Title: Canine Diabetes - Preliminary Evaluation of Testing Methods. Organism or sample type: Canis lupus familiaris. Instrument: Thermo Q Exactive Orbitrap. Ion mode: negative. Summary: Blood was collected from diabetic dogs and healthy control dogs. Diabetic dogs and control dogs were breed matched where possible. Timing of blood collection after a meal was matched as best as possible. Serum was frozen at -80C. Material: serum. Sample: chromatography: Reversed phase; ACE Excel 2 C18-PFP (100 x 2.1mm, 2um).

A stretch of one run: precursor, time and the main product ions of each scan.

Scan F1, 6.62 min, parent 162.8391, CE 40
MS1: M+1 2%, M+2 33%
59.013 24
72.993 39
118.993 212
154.079 23
162.839 999

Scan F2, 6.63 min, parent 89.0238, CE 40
60.992 999

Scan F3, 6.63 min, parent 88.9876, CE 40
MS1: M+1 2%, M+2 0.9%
60.992 999
88.988 618

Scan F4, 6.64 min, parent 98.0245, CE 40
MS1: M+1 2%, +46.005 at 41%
78.959 999
98.024 196

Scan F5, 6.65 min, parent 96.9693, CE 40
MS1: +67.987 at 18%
78.959 999
96.969 175

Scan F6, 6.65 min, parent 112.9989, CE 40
68.995 999

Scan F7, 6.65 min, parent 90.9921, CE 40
60.992 603
62.997 953
65.014 999
72.993 517
90.992 637

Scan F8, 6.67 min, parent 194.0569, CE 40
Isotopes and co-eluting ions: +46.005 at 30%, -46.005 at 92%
52.156 854
53.804 773
59.172 845
61.621 827
83.749 999
108.144 767
182.310 867

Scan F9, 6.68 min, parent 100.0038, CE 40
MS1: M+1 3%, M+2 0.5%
72.993 999
100.004 75

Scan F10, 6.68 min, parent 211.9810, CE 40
50.156 135
72.993 999
86.169 132
88.988 162
166.038 133
168.612 181

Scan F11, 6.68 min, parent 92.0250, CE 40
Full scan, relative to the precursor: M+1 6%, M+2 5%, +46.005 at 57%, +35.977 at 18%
65.014 999
92.025 164

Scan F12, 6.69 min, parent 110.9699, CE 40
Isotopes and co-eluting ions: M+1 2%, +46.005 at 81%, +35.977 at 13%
65.998 582
67.018 358
67.030 299
68.014 999
83.025 300
88.021 215

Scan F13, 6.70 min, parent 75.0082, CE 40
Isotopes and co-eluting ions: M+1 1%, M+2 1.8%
56.743 14
72.993 25
75.008 999

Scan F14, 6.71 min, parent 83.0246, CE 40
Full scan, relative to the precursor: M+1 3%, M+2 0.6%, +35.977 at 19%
68.001 17
83.025 999

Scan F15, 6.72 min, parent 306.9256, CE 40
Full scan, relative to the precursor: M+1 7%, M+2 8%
90.971 325
144.946 999
216.931 138

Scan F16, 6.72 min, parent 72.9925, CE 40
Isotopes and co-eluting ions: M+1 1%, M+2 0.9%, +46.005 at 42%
58.060 14
58.261 11
69.686 14
72.993 999

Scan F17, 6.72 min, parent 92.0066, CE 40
65.014 999

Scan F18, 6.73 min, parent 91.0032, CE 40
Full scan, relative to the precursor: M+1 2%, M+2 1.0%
60.992 509
62.997 822
65.014 999

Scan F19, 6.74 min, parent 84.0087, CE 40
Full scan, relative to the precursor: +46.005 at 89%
68.001 671
84.009 999

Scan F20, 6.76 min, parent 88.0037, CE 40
60.993 999
70.217 40
88.004 142

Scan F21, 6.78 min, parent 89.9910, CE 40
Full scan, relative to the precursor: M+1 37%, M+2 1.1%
60.992 999
89.991 49

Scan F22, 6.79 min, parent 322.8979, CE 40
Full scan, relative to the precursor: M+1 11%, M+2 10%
59.091 496
63.038 495
103.920 957
104.928 798
106.944 806
129.976 502
131.048 536
131.176 576
160.918 999
309.027 655

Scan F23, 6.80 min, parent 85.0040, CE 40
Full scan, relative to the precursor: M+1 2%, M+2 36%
57.993 57
85.004 999

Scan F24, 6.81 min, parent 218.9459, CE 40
79.957 558
80.965 132
118.966 89
124.017 999
139.040 315
172.941 45
203.974 139

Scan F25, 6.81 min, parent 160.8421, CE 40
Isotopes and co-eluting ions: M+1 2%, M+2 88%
59.013 40
71.013 24
73.029 49
73.939 25
83.013 34
103.920 28
104.986 31
122.039 24
160.842 999

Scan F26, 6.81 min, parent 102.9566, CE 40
59.013 999

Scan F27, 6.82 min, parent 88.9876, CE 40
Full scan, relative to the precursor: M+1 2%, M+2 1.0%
60.992 999
88.988 671

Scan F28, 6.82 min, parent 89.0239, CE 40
60.992 999

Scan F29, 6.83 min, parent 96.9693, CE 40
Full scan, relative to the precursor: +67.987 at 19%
78.959 999
96.969 163

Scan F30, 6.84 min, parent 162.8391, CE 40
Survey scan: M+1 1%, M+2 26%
118.993 174
121.052 25
162.839 999
